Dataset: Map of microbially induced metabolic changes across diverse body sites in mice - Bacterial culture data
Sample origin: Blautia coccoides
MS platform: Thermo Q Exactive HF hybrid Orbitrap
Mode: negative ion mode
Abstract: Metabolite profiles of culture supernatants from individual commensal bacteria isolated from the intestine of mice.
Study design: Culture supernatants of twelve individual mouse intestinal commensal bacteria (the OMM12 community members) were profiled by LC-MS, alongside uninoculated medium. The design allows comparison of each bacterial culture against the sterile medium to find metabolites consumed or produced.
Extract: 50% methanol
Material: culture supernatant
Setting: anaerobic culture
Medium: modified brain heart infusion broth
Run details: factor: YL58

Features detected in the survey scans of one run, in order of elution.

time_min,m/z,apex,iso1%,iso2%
9.02,117.924,2.2e4,-,-
9.02,115.944,1.7e4,-,-
9.03,97.931,3.2e4,-,-
9.03,61.988,1.4e4,-,-
9.03,261.977,1.0e4,-,-
9.04,115.943,1.9e4,-,-
9.05,146.927,1.8e4,-,-
9.07,102.932,9.5e4,-,-
9.07,97.931,3.0e4,-,-
9.08,100.926,6.2e4,-,-
9.08,146.921,5.4e4,-,-
9.08,202.957,1.2e4,-,-
9.09,192.928,4.3e4,4,-
9.09,117.924,2.5e4,-,-
9.09,331.106,2.3e4,-,-
9.09,119.924,1.4e4,-,-
9.10,132.867,7.1e4,-,-
9.10,134.865,3.3e4,-,-
9.10,136.862,2.0e4,-,-
9.12,134.864,4.5e4,-,-
9.13,115.944,1.9e4,-,-
9.14,100.914,2.3e4,-,-
9.14,115.897,2.0e4,-,-
9.14,144.890,1.1e4,-,-
9.16,146.927,1.8e4,-,-
9.17,119.924,1.4e4,-,-
9.17,98.972,1.0e4,-,-
9.18,142.928,9.8e4,-,-
9.18,117.919,8.4e4,-,-
9.18,183.933,6.1e4,-,-
9.19,145.926,2.1e4,-,-
9.21,158.900,1.2e4,-,-
9.22,129.936,3.3e4,-,-
9.23,100.914,2.1e4,-,-
9.23,83.930,1.3e4,-,-
9.24,115.897,1.9e4,-,-
9.26,144.956,1.1e4,-,-
9.29,75.008,1.9e4,-,-
9.29,115.897,1.7e4,-,-
9.29,158.900,1.3e4,-,-
9.29,155.873,1.1e4,-,-
9.32,119.924,1.4e4,-,-
9.33,116.035,3.2e4,-,-
9.33,100.914,2.1e4,-,-
9.33,224.802,2.0e4,-,-
9.35,100.926,6.0e4,6,-
9.35,101.941,2.9e4,-,-
9.36,101.924,1.5e4,-,-
9.37,100.952,1.8e4,-,-
9.40,119.907,3.6e4,-,-
9.40,97.931,3.1e4,-,-
9.41,100.926,6.3e4,-,-
9.42,117.919,7.8e4,-,-
9.42,189.920,2.5e4,-,-
9.42,100.952,1.9e4,13,-
9.43,117.924,2.5e4,-,-
9.43,100.938,1.7e4,-,-
9.43,100.939,1.7e4,-,-
9.43,115.926,1.6e4,-,-
9.43,115.926,1.5e4,-,-
9.43,115.928,1.5e4,-,-
9.43,145.926,1.5e4,-,-
9.43,100.940,1.2e4,-,-
9.43,100.941,1.1e4,-,-
9.43,115.930,1.1e4,-,-
9.43,115.928,1.0e4,-,-
9.43,115.912,1.0e4,-,-
9.45,171.946,5.4e4,-,-
9.45,83.930,1.3e4,-,-
9.46,100.926,5.7e4,-,-
9.46,144.891,1.1e4,-,-
9.47,286.094,1.2e4,-,-
9.47,158.900,1.1e4,-,-
9.48,100.914,2.0e4,-,-
9.48,115.897,1.7e4,-,-
9.50,100.926,5.4e4,-,-
9.50,97.931,2.8e4,-,-
9.50,331.106,2.0e4,-,-
9.50,146.927,1.9e4,-,-
9.52,100.952,2.0e4,-,-
9.52,115.897,1.4e4,-,-
9.53,174.925,1.3e4,-,-
9.56,179.055,2.8e4,-,-
9.57,117.928,7.1e4,-,-
9.59,331.107,1.8e4,-,-
9.61,146.923,4.4e4,14,-
9.61,312.835,4.0e4,-,-
9.61,101.941,2.5e4,-,-
9.61,84.938,1.0e4,-,-
9.66,100.914,1.8e4,-,-
9.66,115.943,1.6e4,-,-
9.67,128.928,3.3e4,-,-
9.69,132.900,2.9e4,-,-
9.70,100.926,5.3e4,-,-
9.70,100.952,1.9e4,-,-
9.70,117.055,1.1e4,-,-
9.71,96.969,4.0e4,-,-
9.71,137.891,1.7e4,-,-
9.76,328.809,3.1e4,-,-
9.76,136.892,1.5e4,-,-
